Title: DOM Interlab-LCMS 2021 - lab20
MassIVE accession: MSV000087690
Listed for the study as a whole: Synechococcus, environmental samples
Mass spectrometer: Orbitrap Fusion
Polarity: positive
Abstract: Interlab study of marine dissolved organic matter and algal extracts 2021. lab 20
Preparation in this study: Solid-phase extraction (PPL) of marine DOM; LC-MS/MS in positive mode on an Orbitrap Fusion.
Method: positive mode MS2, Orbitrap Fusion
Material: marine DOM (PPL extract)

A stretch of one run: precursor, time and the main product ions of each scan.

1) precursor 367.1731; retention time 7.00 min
m/z:
367.1700,289.1411,335.1462,307.1504,349.1602,275.1254,243.1360,317.1360,229.1206,247.1311,261.1468,271.1306,349.1974,215.1055
int:
100,30,28,23,22,21,20,19,18,18,16,16,16,15

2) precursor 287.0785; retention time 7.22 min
m/z:
226.2147,270.2406,173.1312,227.1413,227.1051,287.0789,269.1507,241.1563,171.1157,191.1414,199.1102,209.1517,213.0894,185.1308
int:
100,14,6,6,5,5,5,5,4,4,3,3,3,3

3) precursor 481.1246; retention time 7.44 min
m/z:
481.1243,431.1670,449.1776,463.1960,143.0688,159.1153,463.2303,171.1153,133.1000,255.1725,403.1722,147.0792,135.0792,385.1623
int:
100,10,10,8,7,7,7,7,7,7,6,6,6,6

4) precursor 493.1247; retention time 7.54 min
m/z:
493.1237,475.2294,461.1766,211.1465,148.0371,157.0996,475.1911,143.0842,171.1153,133.0669,457.2181,131.0843,443.2026,443.1664
int:
100,13,10,9,9,9,8,8,7,7,7,7,7,7

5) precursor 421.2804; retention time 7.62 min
m/z:
262.2508,280.2612,289.2908,142.0254,245.2244,360.2271,378.2377,403.2698,386.2424,403.2087,421.2837,288.2869,343.1514,389.1553
int:
100,17,12,7,5,5,5,4,4,4,3,3,3,2

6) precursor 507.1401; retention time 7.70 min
m/z:
507.1395,489.2105,489.2473,475.1936,148.0371,145.1000,131.0844,121.1001,429.1876,457.2194,457.1823,133.1000,171.1153,415.1722
int:
100,17,16,15,15,12,12,11,10,10,10,9,9,9

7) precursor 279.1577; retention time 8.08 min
m/z:
279.1549,149.0222,247.1309,219.1363,205.1207,135.0430,201.1257,159.1156,261.1465,163.0741,173.1313,229.1204,237.1467,137.0586
int:
100,93,82,17,15,13,12,11,9,8,8,7,7,7

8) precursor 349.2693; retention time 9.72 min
m/z:
349.2689,317.2090,331.2230,275.1984,299.1986,289.2140,121.1001,147.1156,133.1000,123.0794,317.1720,331.2615,161.1312,135.1157
int:
100,6,6,4,4,4,4,3,3,3,3,3,3,3

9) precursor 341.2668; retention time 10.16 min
m/z:
341.2633,291.2295,263.2349,309.2401,155.1054,327.2501,137.0951,245.2245,179.1415,161.1313,123.1159,121.1002,273.2193,281.2446
int:
100,87,49,35,32,19,17,17,16,15,15,14,14,13

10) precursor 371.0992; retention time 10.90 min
m/z:
285.0074,355.0672,303.0176,299.0592,268.9765,308.0226,326.0334,167.0541,266.9969,339.0367,147.0641
int:
100,73,17,17,13,6,4,3,3,3,2

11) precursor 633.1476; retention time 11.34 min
m/z:
633.1459,358.0654,357.0642,359.0636,302.0564,286.0070,356.0697,453.2085,590.4774,225.0586,391.6910,360.0640,362.0333,374.0972
int:
100,2,1,1,1,1,1,1,1,1,1,1,1,1

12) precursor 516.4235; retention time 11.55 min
m/z:
148.0339,148.0407,148.0281,148.0466,148.0218,148.0528,437.3210,401.2796,431.2876,148.0160,392.9734,492.5604,481.8795,397.8134
int:
100,73,59,58,44,42,31,30,28,28,27,26,26,26

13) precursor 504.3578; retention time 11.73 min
m/z:
347.1743,504.3602,403.2365,459.2988,291.1120,375.1679,235.0494,285.2035,243.1566,388.2007,487.2932,431.2310,295.2606,458.3635
int:
100,62,61,52,25,8,5,5,5,4,4,3,3,3

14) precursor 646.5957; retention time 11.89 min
m/z:
283.2608,311.2919,255.2296,646.5908
int:
100,15,3,2

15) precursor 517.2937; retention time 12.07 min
m/z:
517.2925,244.0356,175.9735,216.9997,312.0976,148.0387,285.0617,193.9835,148.0320,148.0265,148.0443,148.0204,311.0893,148.0559
int:
100,11,3,2,2,1,1,1,1,1,1,1,1,1

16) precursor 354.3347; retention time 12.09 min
m/z:
354.3342,148.0360,313.3279,148.0296,148.0488,148.0426,148.0234,148.0549,148.0173,317.3421,263.9181,327.9865,184.8620,123.9847
int:
100,47,22,22,21,21,17,15,12,11,10,10,5,5

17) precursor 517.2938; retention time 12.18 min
m/z:
517.2923,244.0355,175.9735,216.9994,312.0983,193.9836,285.0616,311.0898,243.0278
int:
100,13,3,2,2,1,1,1,1

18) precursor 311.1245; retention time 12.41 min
m/z:
311.1252,142.9375,255.1031,288.9295,293.7556,218.9005,179.1618,122.1594
int:
100,57,23,23,21,21,12,9

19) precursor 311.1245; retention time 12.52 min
m/z:
311.1254,142.9376,270.2764,158.9749,135.0605,131.9250
int:
100,91,22,13,11,10

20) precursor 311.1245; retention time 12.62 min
m/z:
311.1239,142.9373,278.1731,259.7661,265.8257,264.0414,213.8706,146.1714
int:
100,82,23,22,21,20,16,11

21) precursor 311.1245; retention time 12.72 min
m/z:
311.1237,142.9373,277.8174,239.1324,205.0668,261.8204,233.2548,175.0529,157.9549,160.9313
int:
100,75,32,29,29,29,21,20,17,15

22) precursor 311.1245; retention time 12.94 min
m/z:
311.1230,142.9371,181.0220,270.7135,150.8805,129.0432
int:
100,74,45,45,23,22

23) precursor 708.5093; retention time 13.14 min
m/z:
495.2624,663.4496,551.3248,607.3871,439.2001,708.5069,383.1380
int:
100,99,72,71,30,8,6

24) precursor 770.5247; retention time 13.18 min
m/z:
495.2624,663.4493,607.3870,551.3248,439.2001,685.4289,383.1376,560.8979,582.1882
int:
100,90,67,65,33,10,8,2,2

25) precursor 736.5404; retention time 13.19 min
m/z:
495.2624,663.4491,607.3876,551.3253,439.2007,148.0375,736.5388,148.0437,148.0255,148.0312,148.0195,148.0497,668.5033,148.0139
int:
100,88,59,54,25,23,18,13,12,12,10,9,7,6

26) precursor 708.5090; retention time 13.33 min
m/z:
495.2623,663.4494,607.3869,551.3248,439.1999,708.5065,383.1375
int:
100,97,69,66,34,10,5

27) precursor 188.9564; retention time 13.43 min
m/z:
188.9560,147.9299,165.9403,148.0856,146.0828,148.0938,160.0984,159.0900,147.0905,124.9141,121.0875,174.1132,149.1184
int:
100,79,41,19,9,7,6,4,4,3,3,2,2

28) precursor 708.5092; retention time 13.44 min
m/z:
663.4496,495.2624,607.3874,551.3249,439.1997,708.4996,383.1380,440.7144,380.8208,547.6552,612.7406,406.1132,351.0728,428.0457
int:
100,95,63,63,28,14,6,2,2,2,2,2,2,2

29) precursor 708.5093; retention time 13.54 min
m/z:
663.4492,495.2624,607.3875,551.3242,439.2006,148.0363,148.0246,148.0424,148.0479,148.0538,148.0305,383.1382,491.0282,148.0190
int:
100,95,78,70,26,12,6,5,5,5,5,4,4,4

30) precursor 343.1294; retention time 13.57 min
m/z:
343.1276,302.0766,164.0075,134.9383
int:
100,24,12,11

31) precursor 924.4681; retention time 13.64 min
m/z:
839.4877,583.2485,355.0673,359.0255,924.4638,299.0592,285.0076,371.0990,270.9832,356.0681,329.0242,357.0660
int:
100,27,6,4,4,3,3,3,2,2,2,2

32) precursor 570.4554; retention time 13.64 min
m/z:
371.2246,133.0849,570.4545,177.1107,148.0383,148.0317,148.0261,148.0439,148.0496,148.0205,221.1370,371.2516,271.2543,534.6985
int:
100,55,29,22,18,12,9,8,8,7,6,5,5,5

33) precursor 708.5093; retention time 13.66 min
m/z:
663.4492,495.2621,607.3870,551.3239,439.1999,148.0397,148.0331,148.0277,148.0453,383.1383,148.0511,148.0216,268.1609,148.0568
int:
100,95,68,56,27,12,10,9,7,7,6,6,4,4

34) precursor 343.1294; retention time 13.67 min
m/z:
343.1282,302.0793,239.0875,335.8531,305.2914,283.7729,296.7563,155.8477
int:
100,40,37,35,32,31,29,17

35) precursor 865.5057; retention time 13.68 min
m/z:
865.5032,583.2486,609.2639,329.0244,270.9839,327.2234,477.3996,288.9943,319.2658,266.7679,481.4482,432.8799,499.8603,713.2819
int:
100,21,13,4,2,1,1,1,1,1,1,1,1,1

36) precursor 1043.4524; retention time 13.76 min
m/z:
839.4877,583.2484,907.4760,929.4584
int:
100,23,11,5

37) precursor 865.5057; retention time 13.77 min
m/z:
865.5034,583.2485,609.2643,270.9836,329.0248,327.2242,288.9931,301.2091,655.9678,797.6531,247.8363,477.7264,168.9523,798.1826
int:
100,20,13,4,4,2,1,1,1,1,1,1,1,1

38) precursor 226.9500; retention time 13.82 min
m/z:
158.9627,209.1631,185.1055,208.7683,212.0131,170.8519,208.7578,151.0179
int:
100,27,27,16,15,14,14,8

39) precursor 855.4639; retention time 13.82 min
m/z:
855.4620,599.2228,226.9495,148.0357,447.9009,243.9391,148.0421,148.0478,148.0296,158.9622,148.0241,148.0537,719.6300,787.6687
int:
100,15,7,5,4,3,3,2,2,2,2,2,2,2

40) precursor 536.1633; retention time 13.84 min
m/z:
299.0594,415.0335,503.1033,167.0543,359.0256,471.7925,495.1983,489.8036,281.0487,149.0437,404.8135,494.8071,318.7891,239.0931
int:
100,22,17,14,14,12,11,11,10,10,10,9,9,8

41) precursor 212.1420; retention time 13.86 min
m/z:
212.1417,171.0044,129.9782,147.9886,124.9728,165.9989,196.1105,142.9833,189.0147,197.1182,172.0080,170.9598,147.9440,130.9813
int:
100,51,44,41,9,3,3,2,2,2,2,2,1,1

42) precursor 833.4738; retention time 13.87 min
m/z:
833.4706,577.2318,618.2573,305.9928,347.0186,313.2709,595.2404,324.0037,636.2661,377.2444,282.9769,405.0611,287.9825,224.0206
int:
100,30,28,11,9,9,6,3,3,3,3,3,3,2

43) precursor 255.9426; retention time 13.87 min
m/z:
232.9264,158.9265,255.9422,176.9371,132.9017,204.9315,250.9367,199.9527,227.9475,194.9474,222.9422,214.9158,204.9095,186.9212
int:
100,81,81,69,62,55,47,40,36,20,19,18,18,16

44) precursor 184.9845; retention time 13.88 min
m/z:
140.9946,139.9869,143.9798,184.9840,161.9683,182.0209,120.9640,167.0115,125.9713,181.0129,143.9579,125.9853,141.9979
int:
100,76,33,17,9,8,5,4,3,3,3,3,2

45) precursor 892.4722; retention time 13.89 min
m/z:
613.2145,313.2711,374.9861,595.2042,654.2415,636.2311,314.9650,416.0128,851.4441,892.4716,553.1937,300.9496,338.9652,356.9758
int:
100,63,49,49,43,26,21,21,20,16,12,11,10,10

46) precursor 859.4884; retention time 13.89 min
m/z:
859.4855,577.2310,603.2469,282.9778,618.2598,148.0379,313.2711,580.2678,621.2558,305.9926,148.0444,148.0309,300.9873,148.0249
int:
100,28,17,11,8,7,7,6,6,5,5,4,4,4

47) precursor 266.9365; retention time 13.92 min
m/z:
220.9043,243.9201,192.9097,203.0211,210.9201,226.0368,266.9357,238.9151,215.9252,185.0109,225.9098,202.8938,208.0267,174.8992
int:
100,63,47,44,38,37,34,22,22,20,19,18,14,13

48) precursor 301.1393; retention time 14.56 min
m/z:
301.1388,148.0352,236.8754,254.8862,257.0453,175.0037,148.0300,148.0242,148.0466,218.9929,226.8919,148.0412,148.0520,156.9934
int:
100,28,22,18,17,16,15,13,13,13,11,11,10,10

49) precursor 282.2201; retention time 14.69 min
m/z:
282.2193,134.0954,210.1257,211.1324,259.0609,186.9507,228.0884,172.9216,201.2011,197.8930,163.8841,210.8098,207.1860
int:
100,11,5,4,2,2,1,1,1,1,1,1,1

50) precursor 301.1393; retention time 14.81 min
m/z:
301.1388,254.8860,226.8918,257.0446,218.9937,236.8748,208.8813,203.8961,156.9932,202.9986,151.0491
int:
100,14,11,10,9,8,8,8,8,7,4

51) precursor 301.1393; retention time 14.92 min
m/z:
301.1388,236.8747,257.0437,254.8858,246.8218,156.9931,131.0761,235.1275,251.9109,279.8211,297.9566,226.8918,135.1382,185.0762
int:
100,11,11,9,8,8,7,7,7,6,6,6,4,4

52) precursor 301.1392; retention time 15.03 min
m/z:
301.1389,236.8745,254.8853,257.0458,223.1095,231.7718,213.9354,270.9123,179.8372,175.0036,186.9514,147.1553,136.0554,151.9487
int:
100,15,15,9,7,7,7,6,6,4,4,4,4,4

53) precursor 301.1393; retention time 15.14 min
m/z:
301.1389,236.8756,254.8853,236.9199,203.0211,244.9199,162.8340,213.9667,264.9896,243.7745,222.0289,145.0999,210.1015,268.8128
int:
100,21,20,14,13,13,11,11,10,10,10,10,9,9

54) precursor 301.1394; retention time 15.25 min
m/z:
301.1391,226.8918,236.9195,267.9370,244.9211,297.1243,254.8861,284.7389,235.9867,164.1003,162.9248,120.0014,123.9201
int:
100,14,13,10,10,9,8,8,8,6,5,4,4

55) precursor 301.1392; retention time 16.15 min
m/z:
301.1389,254.8867,236.9182,162.9196,236.8760,173.0936,126.8505
int:
100,9,9,9,8,5,4

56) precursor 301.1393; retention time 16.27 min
m/z:
301.1389,236.9192,244.9212,275.1982,173.1312,203.0215,242.1247,221.0554,140.0351,162.8547,123.0797
int:
100,15,10,10,9,9,7,5,4,4,4

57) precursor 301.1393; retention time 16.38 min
m/z:
301.1387,254.8866,167.9067,266.9207,237.1145,138.1712,160.8863
int:
100,10,9,8,7,5,4

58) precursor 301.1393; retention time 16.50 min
m/z:
301.1386,254.8844,170.9920,218.9924,245.2603,299.0575,244.9194,161.0944,197.2406,242.2039,180.8054,263.3180,192.7684,138.8586
int:
100,10,9,9,9,8,8,8,8,8,6,5,4,4

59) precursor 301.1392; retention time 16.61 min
m/z:
301.1392,254.8857,283.1674,262.1006,236.0585,208.9529,228.1267,236.9184,294.7895,290.0548,233.9034,125.9566,144.9267
int:
100,14,8,8,8,7,7,7,7,7,6,4,4

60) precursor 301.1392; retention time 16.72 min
m/z:
301.1386,254.8858,266.8918,298.0481,251.0893,226.8923,294.9989,277.9527,236.9702,236.9188,148.0398
int:
100,11,9,9,9,9,8,7,6,5,4
